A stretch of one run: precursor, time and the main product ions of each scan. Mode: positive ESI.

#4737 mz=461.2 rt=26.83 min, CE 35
213.2 3
235.1 14
237.3 4
255.2 3
299.3 38
338.4 3
339.1 37
356.2 3
357.2 15
375.3 12
397.3 4
398.2 4
415.2 3
416.5 12
417.3 100
428.7 3
440.9 4
442.6 66
443.3 36
445.0 3
446.9 3
451.6 3

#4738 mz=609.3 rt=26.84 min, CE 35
251.2 3
289.3 5
325.2 4
343.4 5
345.5 3
361.4 5
499.1 4
511.5 2
516.9 4
537.3 4
542.7 7
547.2 3
551.4 4
555.0 7
563.5 3
565.4 19
572.6 4
573.4 12
577.2 3
589.5 2
591.2 100
600.1 4

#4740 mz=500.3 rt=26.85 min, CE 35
145.0 1
213.0 1
216.9 2
231.1 32
248.9 100
261.2 2
266.9 3
299.2 1
303.1 9
321.1 7
338.9 1
376.6 1
392.1 1
392.8 3
410.9 1
464.2 2
465.1 2
467.3 2
481.2 5
481.9 3
482.8 36

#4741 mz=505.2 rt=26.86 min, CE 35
287.1 100
401.2 7
417.2 13

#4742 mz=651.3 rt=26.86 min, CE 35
287.4 4
303.3 1
304.3 2
305.2 7
315.1 2
349.3 1
495.1 1
526.4 2
527.2 7
528.3 2
574.4 1
575.4 3
591.4 2
601.4 1
618.2 22
619.2 68
632.5 43
633.3 100

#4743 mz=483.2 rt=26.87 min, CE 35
213.1 5
231.0 41
235.2 8
248.4 5
249.0 27
275.2 4
291.3 11
303.1 46
321.0 18
335.3 70
353.3 7
354.8 6
379.3 52
395.4 25
397.2 28
423.4 7
437.4 9
438.7 14
439.3 100
451.1 8
457.6 6
465.2 41

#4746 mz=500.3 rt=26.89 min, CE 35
145.0 1
216.9 2
231.0 27
249.0 100
261.0 1
266.1 1
266.9 3
303.1 11
320.4 2
321.1 6
339.0 1
376.7 1
392.8 4
463.8 1
464.7 5
480.9 1
481.9 6
482.7 34

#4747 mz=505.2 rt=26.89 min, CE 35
287.1 100
401.2 8
417.2 13

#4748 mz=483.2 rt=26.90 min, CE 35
231.1 80
235.1 11
248.8 59
291.2 9
303.1 100
319.3 5
320.9 37
335.2 22
337.0 10
338.8 4
379.3 25
393.0 7
395.3 23
397.1 9
422.9 4
429.5 4
437.3 6
439.3 71
447.2 7
455.4 5
464.2 10
465.2 43

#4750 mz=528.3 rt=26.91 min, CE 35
212.9 4
231.1 45
247.9 4
249.1 75
261.1 2
303.1 10
309.4 22
310.0 98
313.3 2
321.1 3
336.6 3
341.3 2
355.0 3
392.7 3
424.1 15
482.9 5
483.7 6
495.2 34
496.2 100
500.4 2
509.6 8
510.4 4

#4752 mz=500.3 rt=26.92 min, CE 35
213.1 1
216.4 1
217.1 1
230.4 3
231.1 25
248.9 100
261.1 1
266.9 4
303.1 11
321.0 8
338.9 2
392.8 4
464.3 3
465.1 1
481.9 3
482.8 32

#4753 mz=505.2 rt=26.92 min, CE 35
287.1 100
373.4 1
401.2 8
417.2 14

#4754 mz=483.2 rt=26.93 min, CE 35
145.0 4
199.1 4
213.1 5
231.1 73
235.2 5
249.0 59
291.4 6
303.1 100
319.2 4
321.0 31
335.2 18
337.0 9
354.9 4
379.2 13
392.7 5
395.2 6
397.2 9
437.2 10
439.2 39
447.3 5
464.3 8
465.2 34

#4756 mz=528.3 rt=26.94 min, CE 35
201.1 2
213.1 3
231.0 32
247.9 4
249.0 55
293.1 1
303.1 9
310.1 100
314.3 1
320.9 2
336.5 1
341.2 1
355.1 1
359.1 2
392.7 1
424.2 12
482.6 1
483.3 2
484.4 2
495.2 8
496.3 34
510.5 2

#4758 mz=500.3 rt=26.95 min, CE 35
213.0 1
216.9 2
231.0 27
248.9 100
261.2 1
266.8 4
303.0 9
321.0 8
339.0 1
376.8 1
392.7 4
446.4 1
464.2 2
464.9 3
481.4 2
482.1 6
482.9 35

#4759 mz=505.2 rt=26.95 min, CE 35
287.2 100
401.3 7
417.3 14
447.4 1

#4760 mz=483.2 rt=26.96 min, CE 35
145.2 5
230.4 7
231.0 74
235.3 8
248.9 60
303.0 100
320.9 37
335.2 20
337.1 13
361.1 6
379.3 15
395.2 8
397.3 12
419.2 8
423.2 5
437.3 19
439.2 48
447.2 13
451.3 8
464.6 19
465.3 33
474.6 5

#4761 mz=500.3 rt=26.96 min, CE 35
230.9 25
235.2 2
249.0 100
266.9 5
299.2 2
303.1 8
320.8 9
339.0 3
391.5 2
392.7 5
397.4 9
415.4 2
455.3 3
456.4 2
457.3 16
463.5 2
464.5 8
468.2 4
469.3 2
481.7 10
482.7 88
491.7 2

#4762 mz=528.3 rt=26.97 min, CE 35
159.0 2
182.9 2
213.0 3
231.0 37
248.4 18
249.1 51
261.1 2
299.2 2
303.2 8
310.0 100
314.3 2
319.2 2
337.1 3
341.1 3
424.1 14
482.7 4
483.4 5
484.4 2
495.1 11
496.3 36
509.6 3
510.2 3

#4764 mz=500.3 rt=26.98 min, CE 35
213.1 2
216.9 2
231.0 28
249.0 100
261.2 1
266.3 1
267.0 3
303.1 8
321.1 7
392.5 4
393.2 1
463.7 2
464.7 4
481.4 5
482.1 5
482.9 29

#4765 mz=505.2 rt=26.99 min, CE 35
287.1 100
401.2 8
417.3 14
447.3 1

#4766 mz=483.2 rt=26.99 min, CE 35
213.1 16
231.0 82
235.1 35
249.0 58
289.4 10
303.0 100
321.0 42
335.2 24
337.2 7
354.4 8
361.1 8
379.1 23
395.2 13
397.3 13
419.1 9
423.4 10
437.3 18
439.2 80
447.2 16
451.1 8
464.7 36
465.3 63

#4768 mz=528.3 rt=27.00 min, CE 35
231.0 35
249.0 63
303.2 9
310.0 100
323.2 3
341.3 3
359.1 3
386.0 3
387.3 5
402.1 4
423.7 4
424.3 16
449.1 5
467.2 5
482.3 4
483.2 7
484.2 6
495.3 25
496.3 50
500.3 3
509.5 8
510.4 11

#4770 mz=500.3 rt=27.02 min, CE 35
159.1 1
216.9 3
231.1 26
249.0 100
266.8 4
303.1 8
320.4 2
321.1 7
339.0 1
377.0 2
391.1 1
392.1 3
392.8 4
446.8 2
455.3 2
457.3 2
463.5 1
464.3 2
465.0 3
480.8 2
481.6 5
482.8 36

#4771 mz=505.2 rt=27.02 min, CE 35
287.1 100
401.2 8
417.2 14
447.3 1

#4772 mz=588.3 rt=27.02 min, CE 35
195.2 6
213.1 9
231.1 21
237.0 17
247.1 8
249.0 28
255.1 13
275.3 15
276.1 12
277.1 7
315.1 39
341.1 20
351.1 13
359.0 95
369.0 8
377.0 96
394.9 100
463.0 8
481.1 8
500.2 17
570.3 12
571.1 8

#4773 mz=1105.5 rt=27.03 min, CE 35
633.0 51
836.8 15
841.4 39
847.3 37
879.5 14
887.1 38
892.9 19
896.8 18
906.1 24
937.2 91
967.9 54
995.7 51
1017.3 15
1019.8 29
1033.3 28
1043.7 32
1059.5 45
1061.4 49
1077.5 18
1078.3 17
1087.5 100
1089.2 57

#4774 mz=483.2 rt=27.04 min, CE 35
177.1 12
231.1 29
235.0 15
249.0 35
303.1 33
321.1 29
335.0 15
340.6 11
379.1 31
395.3 11
397.3 18
402.1 15
407.3 11
419.0 20
437.2 33
438.7 32
439.4 98
447.0 22
451.2 18
464.6 48
465.4 100
467.2 14

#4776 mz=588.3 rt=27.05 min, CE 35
213.2 8
231.1 13
237.2 10
249.0 22
255.3 8
275.2 7
276.0 14
315.1 32
333.1 7
341.1 14
351.0 13
359.0 81
368.9 10
376.5 8
377.2 80
394.9 100
462.9 7
480.9 12
500.2 18
543.2 13
569.2 16
571.0 8

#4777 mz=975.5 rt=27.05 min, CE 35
425.6 35
437.7 22
455.2 50
473.1 48
490.6 16
631.4 44
637.2 29
649.0 56
652.9 18
747.9 22
780.2 18
782.3 24
783.6 20
799.6 26
823.3 32
828.9 100
845.3 61
864.0 21
913.3 32
943.2 24
944.5 50
960.5 20

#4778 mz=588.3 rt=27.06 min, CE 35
231.1 28
237.1 15
238.2 13
249.1 25
255.0 14
275.3 21
276.1 19
277.1 18
315.1 33
316.2 39
342.1 22
359.1 91
360.2 78
369.1 14
370.1 14
377.0 70
378.1 74
395.0 100
396.1 88
501.2 23
545.3 34
571.4 48

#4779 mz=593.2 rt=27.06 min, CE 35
228.2 1
237.0 2
255.1 4
271.1 8
272.1 2
293.0 1
298.0 2
299.1 18
300.1 1
315.2 31
316.1 2
317.2 13
329.9 2
345.3 2
358.1 15
417.2 1
444.1 30
461.2 11
462.2 3
491.4 15
505.3 47
535.3 100

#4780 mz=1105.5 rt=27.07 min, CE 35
507.3 21
529.3 16
541.4 29
619.3 14
649.5 19
673.8 15
682.4 19
699.6 23
719.1 22
809.5 17
819.6 16
879.6 11
885.6 20
895.5 11
950.0 16
982.1 16
983.6 53
994.8 15
1042.6 14
1061.6 33
1077.9 67
1087.6 100

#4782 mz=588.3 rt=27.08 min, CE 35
231.0 18
237.1 13
248.9 25
255.2 11
275.4 18
276.1 15
299.1 10
315.1 36
341.1 17
351.1 18
359.1 92
368.9 9
377.0 93
394.4 12
395.1 100
463.0 9
481.0 9
500.2 19
543.2 22
569.2 22
570.3 14
571.1 9

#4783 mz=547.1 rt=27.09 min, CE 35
177.1 4
257.2 7
273.2 4
299.2 69
301.2 100
311.3 2
313.3 3
323.2 1
325.4 2
341.3 3
343.2 1
365.3 1
379.3 3
397.3 2
407.2 2
461.2 1
483.3 3
501.2 2
503.2 2
511.1 2
529.2 7

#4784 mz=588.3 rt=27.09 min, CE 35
231.1 29
249.1 29
250.0 15
276.1 28
277.0 19
315.1 26
316.2 27
342.2 19
350.9 20
352.0 16
359.2 86
360.1 95
369.9 12
377.0 79
378.0 100
394.3 19
395.0 61
396.1 90
501.1 30
545.3 45
571.1 82
572.0 20

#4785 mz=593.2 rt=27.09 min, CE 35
228.2 1
237.1 2
255.1 3
271.1 7
272.1 2
284.1 1
292.8 1
297.9 3
299.1 18
300.0 2
315.1 28
316.1 3
317.3 13
329.9 1
345.2 2
358.2 16
444.1 28
461.3 13
462.1 2
491.3 14
505.3 45
535.3 100

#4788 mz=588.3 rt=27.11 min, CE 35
231.1 19
237.1 14
249.0 28
255.1 8
275.2 11
276.0 17
315.2 30
316.9 8
341.2 13
350.7 10
359.0 89
369.0 8
377.0 96
394.4 14
395.1 100
480.8 9
500.1 20
543.2 33
544.1 11
569.2 47
570.2 15
570.9 13

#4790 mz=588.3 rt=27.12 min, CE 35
231.1 12
237.2 11
249.0 24
250.2 13
276.1 22
277.0 15
315.1 26
316.1 17
341.1 22
342.0 19
351.1 15
352.1 11
359.1 61
360.2 52
377.1 48
378.1 67
395.0 74
395.9 67
501.1 29
527.3 11
545.2 70
571.2 100

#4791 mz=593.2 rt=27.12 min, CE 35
228.1 1
237.0 2
255.1 4
271.1 7
272.1 1
287.1 1
292.8 1
298.0 2
299.1 20
300.1 2
315.2 28
316.1 3
317.1 14
345.0 2
358.1 14
417.3 1
444.1 26
461.2 10
462.0 2
491.4 13
505.3 40
535.3 100

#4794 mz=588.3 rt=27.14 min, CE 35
230.9 20
237.2 16
249.0 22
255.2 8
275.3 10
276.1 10
315.1 30
323.1 8
341.1 16
351.0 14
359.0 73
369.0 10
377.1 78
394.9 100
480.8 9
500.0 18
525.2 13
543.2 43
544.2 13
569.2 62
570.2 23
571.1 11

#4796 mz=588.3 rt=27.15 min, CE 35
231.2 15
237.2 12
249.0 15
276.0 11
277.0 11
315.1 20
316.1 17
341.1 11
350.9 11
359.1 55
360.2 45
377.1 49
378.1 42
395.0 62
395.9 53
501.0 17
527.2 15
544.7 15
545.3 58
570.6 13
571.2 100
572.0 11

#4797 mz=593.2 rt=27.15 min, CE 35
228.2 1
255.1 4
271.1 7
272.1 2
292.8 2
297.9 3
299.1 17
300.0 2
315.1 29
315.9 3
317.3 13
345.2 1
358.1 13
417.3 1
444.0 25
461.1 14
462.2 3
491.4 14
505.3 43
535.2 100
574.5 1
575.3 1

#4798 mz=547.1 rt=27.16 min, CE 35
177.2 4
178.1 3
257.2 5
258.1 5
273.2 3
274.2 5
299.2 41
300.2 68
301.1 56
302.2 100
314.3 3
326.2 3
342.2 4
380.3 5
398.2 3
408.2 3
462.2 3
484.2 6
502.1 4
504.3 3
512.2 3
530.1 10

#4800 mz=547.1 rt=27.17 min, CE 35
177.1 4
257.2 6
273.2 5
299.2 71
300.3 11
301.2 100
302.2 14
311.3 2
313.2 2
325.2 2
341.2 3
343.2 1
379.3 3
397.2 2
407.3 2
461.1 2
483.2 3
501.2 2
503.1 2
511.0 2
529.1 8
530.2 2

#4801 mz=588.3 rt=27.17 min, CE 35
231.0 16
237.1 16
249.0 24
255.3 9
276.0 17
277.1 8
315.1 36
341.2 17
351.1 12
358.5 10
359.2 71
376.6 22
377.2 61
394.9 100
500.3 16
525.3 8
526.2 8
543.2 18
544.2 35
569.2 31
570.2 55
570.9 10

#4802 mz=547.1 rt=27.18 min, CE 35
177.0 5
257.1 4
258.2 4
273.2 2
274.2 3
299.2 42
300.1 63
301.2 54
302.2 100
314.3 4
324.2 2
326.3 3
342.2 3
380.3 5
398.3 3
408.3 3
462.2 3
484.2 5
502.1 3
504.3 3
512.2 5
530.2 8

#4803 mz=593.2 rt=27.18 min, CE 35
236.8 2
255.2 4
271.1 5
272.1 2
273.1 2
292.8 2
298.1 2
299.1 16
315.1 24
316.0 4
317.3 13
345.3 3
358.0 10
417.2 2
443.6 7
444.2 17
461.2 13
462.0 4
491.3 12
505.3 43
535.3 100
575.2 3

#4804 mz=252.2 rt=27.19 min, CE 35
196.2 1
207.1 100
210.2 4
223.4 2
224.3 4
234.2 1
237.3 1

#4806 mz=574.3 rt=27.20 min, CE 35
201.1 14
231.0 24
247.2 33
248.4 14
249.0 70
275.2 24
276.1 17
317.0 24
327.2 20
333.1 15
334.7 11
345.1 83
349.9 11
350.9 100
362.9 30
368.9 70
376.9 64
380.9 53
424.2 16
424.9 21
433.6 14
486.1 39

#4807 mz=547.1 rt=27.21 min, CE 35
177.0 5
257.2 7
273.1 4
299.1 70
301.2 100
311.3 2
313.3 3
323.2 1
325.2 2
341.1 3
365.2 1
379.2 4
397.3 3
407.2 2
461.1 2
483.2 4
501.2 2
503.2 2
511.1 2
529.1 8

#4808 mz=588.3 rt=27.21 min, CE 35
231.0 24
237.2 14
248.9 31
255.2 11
275.3 14
276.0 17
277.1 8
315.0 32
333.0 10
341.0 21
350.8 17
359.1 85
369.1 10
376.5 12
377.1 71
394.9 100
500.1 21
526.2 8
543.2 19
544.3 32
569.2 14
570.4 70

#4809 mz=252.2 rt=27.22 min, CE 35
151.2 1
196.2 1
207.1 100
209.7 1
210.4 3
223.2 2
224.3 4
234.2 1
237.2 1

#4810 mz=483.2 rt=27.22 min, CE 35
159.1 4
187.2 6
217.2 4
230.9 32
235.2 7
249.0 19
303.0 52
320.5 4
325.3 8
379.2 6
391.3 5
392.3 4
407.2 18
409.4 10
419.3 36
421.5 11
437.3 100
439.3 20
447.3 17
453.3 56
455.3 15
465.3 99

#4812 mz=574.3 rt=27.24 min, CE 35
201.0 23
231.1 23
247.0 30
248.9 96
275.3 22
276.0 21
305.1 13
317.0 24
327.1 18
333.0 16
345.0 100
350.4 27
351.0 80
363.1 18
368.3 14
368.9 59
376.8 67
380.9 53
424.7 33
433.3 13
486.1 29
555.3 12

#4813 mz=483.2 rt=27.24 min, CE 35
145.1 5
199.2 6
201.2 6
231.0 46
233.2 6
235.2 8
248.8 23
303.2 65
320.8 16
379.3 6
393.2 7
407.3 12
409.2 11
419.3 36
421.3 9
437.3 100
439.4 21
447.3 22
453.3 46
455.3 26
464.6 10
465.3 94

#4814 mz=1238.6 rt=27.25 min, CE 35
420.8 13
449.4 14
457.5 100
500.9 21
503.0 71
552.9 15
567.4 28
585.8 16
603.2 33
612.9 24
615.4 18
648.9 68
678.9 30
749.1 19
780.8 22
807.4 35
825.1 61
917.4 19
1075.5 16
1152.2 28
1162.3 26
1219.4 19

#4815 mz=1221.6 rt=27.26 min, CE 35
546.3 2
561.4 3
645.4 3
657.4 3
666.0 5
746.1 2
750.5 2
765.9 5
778.2 12
856.1 3
866.2 3
878.1 11
884.9 3
890.1 6
911.6 3
958.0 3
978.3 11
990.0 60
1008.4 2
1070.0 3
1090.1 100
1177.3 6

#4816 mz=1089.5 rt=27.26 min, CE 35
662.4 63
669.5 100
729.5 21
747.9 30
749.3 83
894.2 9
927.3 95
941.5 27
951.4 36
975.1 45
1045.5 33
1046.6 29
1071.2 84

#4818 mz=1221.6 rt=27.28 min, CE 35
457.3 7
552.9 5
655.3 6
709.3 5
766.2 8
777.9 12
780.0 6
824.5 11
878.1 22
889.9 21
941.5 6
956.7 13
957.9 7
978.0 23
990.1 59
991.1 7
1001.8 8
1090.0 100
1091.1 26
1099.8 9
1157.5 11
1175.3 11

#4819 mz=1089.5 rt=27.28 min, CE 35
417.3 33
559.4 12
587.2 17
713.3 100
805.4 28
841.0 33
861.2 81
925.2 21
1001.2 44
1045.2 48
1057.7 56
1076.6 100
1078.8 20

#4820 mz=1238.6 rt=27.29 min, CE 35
393.3 24
411.0 16
423.4 26
455.1 17
457.1 100
549.4 15
567.4 25
603.2 25
613.0 22
631.4 20
649.2 31
699.2 14
745.1 30
763.3 24
789.0 21
811.1 14
823.6 15
824.8 51
956.7 37
1041.4 23
1201.7 14
1206.6 15

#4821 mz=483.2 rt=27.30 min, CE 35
199.2 10
213.2 10
217.1 9
231.0 61
235.1 23
249.1 39
302.6 10
303.2 100
320.8 17
379.3 28
392.9 21
397.1 9
419.2 16
421.5 12
437.2 40
439.4 18
447.3 21
451.3 9
453.2 17
455.3 10
464.1 12
465.2 100

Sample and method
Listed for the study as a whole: Medicago truncatula, blank sample
Instrument: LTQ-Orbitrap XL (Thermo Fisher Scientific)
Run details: treatment: 15N-labeled; cultivar: Jemalong A17; tissue: shoot; organism: Medicago truncatula
Project: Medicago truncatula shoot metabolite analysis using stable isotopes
